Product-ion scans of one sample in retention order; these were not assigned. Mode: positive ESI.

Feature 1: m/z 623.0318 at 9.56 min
major [above 10% of base peak]: 540.003,623.032,477.984,558.015,475.988,393.962,455.982,413.968,331.943,415.964,541.006
minor [below 10%]: 351.949,289.928,457.979,269.919,353.944,287.932,291.923,373.956,125.958,391.963,290.914

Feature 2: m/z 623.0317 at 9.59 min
major [above 10% of base peak]: 623.032,540.003,477.985,558.015,393.962,455.982,475.989,413.968,415.965,541.004,331.941
minor [below 10%]: 351.949,289.927,457.978,290.912,291.923,395.958,373.956,311.935,478.988,287.933,559.016

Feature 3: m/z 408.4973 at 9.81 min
major [above 10% of base peak]: 136.942,154.955,292.971,343.084,345.122,306.906,324.914,172.967,170.930,194.975,373.950,98.938,331.938,210.949,325.071,297.975,306.979,212.987,344.090,192.938,116.950,327.108

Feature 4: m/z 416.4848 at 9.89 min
major [above 10% of base peak]: 170.930,152.917,188.943,393.961
minor [below 10%]: 137.891,154.917,292.969,278.961,150.922,172.928,168.934,155.907,130.968,276.934,293.970,353.943,373.953,274.960,220.987,333.938,236.967,313.931

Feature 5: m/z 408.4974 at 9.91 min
major [above 10% of base peak]: 136.943,154.956,172.968,343.083,292.969,176.963,170.930,192.934,345.125,194.973,306.906,324.917,274.959,116.950,325.072,152.917,344.084,305.018,355.944,357.991,348.984

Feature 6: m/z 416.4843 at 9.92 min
major [above 10% of base peak]: 170.930,152.918,188.943,137.893
minor [below 10%]: 292.972,276.930,155.903,150.921,172.928,171.930,154.913,278.959,148.982,98.936,393.961,218.948,210.949,130.968,260.945,247.911,274.957,153.918

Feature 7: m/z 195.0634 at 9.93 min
major [above 10% of base peak]: 138.034,150.939,132.926,195.063,110.035,72.894,123.008,148.942,70.914
minor [below 10%]: 142.922,90.909,139.037,114.913,83.020,168.952,154.044,109.003,88.929,173.959,129.961,118.890,155.946

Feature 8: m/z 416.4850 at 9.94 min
major [above 10% of base peak]: 170.930,152.917,188.943
minor [below 10%]: 130.969,168.934,278.959,236.967,171.932,155.904,292.973,331.941,153.921,294.936,148.984,150.921,218.951,353.946,256.949,186.945,154.925,137.893,204.950

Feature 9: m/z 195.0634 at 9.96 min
major [above 10% of base peak]: 138.034,150.939,132.926,110.035,195.063,72.894,123.009,139.037,70.914,83.019,142.924
minor [below 10%]: 148.942,114.912,168.952,90.907,154.044,109.003,111.948,133.916,98.937,70.021,108.922

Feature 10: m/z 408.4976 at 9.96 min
major [above 10% of base peak]: 136.943,154.956,343.083,211.120,170.930,194.977,212.989,306.906,292.972,307.980,176.962
minor [below 10%]: 324.923,274.957,172.971,197.103,289.052,345.114,152.917,325.074

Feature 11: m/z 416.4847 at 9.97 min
major [above 10% of base peak]: 170.930,152.918,188.942,150.920
minor [below 10%]: 155.906,292.970,168.934,276.928,137.891,294.935,393.962,172.931,278.957,130.970,218.961,373.959,171.933,339.099,260.947,274.959,371.958,153.916

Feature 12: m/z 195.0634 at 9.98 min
major [above 10% of base peak]: 138.034,150.940,132.926,110.035,195.063,123.009,72.894,70.914
minor [below 10%]: 83.019,139.037,142.923,154.044,148.942,168.952,109.003,98.937,90.908,114.912,88.928,166.955,116.951,133.916

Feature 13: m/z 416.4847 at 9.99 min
major [above 10% of base peak]: 170.930,152.917,137.892,188.942
minor [below 10%]: 168.933,155.904,154.916,236.963,172.927,353.944,171.929,292.970,150.919,413.968,258.922,256.945,130.969,393.964,271.912,310.987,278.956,373.953

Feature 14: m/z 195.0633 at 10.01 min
major [above 10% of base peak]: 138.034,150.939,132.926,110.035,195.063,123.009,72.893,139.037
minor [below 10%]: 70.914,148.942,168.952,142.923,90.908,154.045,83.019,114.912,109.002,70.022,98.937,98.021,124.079,69.001

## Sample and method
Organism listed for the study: Paenibacillus
Mass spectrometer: impact HD
Study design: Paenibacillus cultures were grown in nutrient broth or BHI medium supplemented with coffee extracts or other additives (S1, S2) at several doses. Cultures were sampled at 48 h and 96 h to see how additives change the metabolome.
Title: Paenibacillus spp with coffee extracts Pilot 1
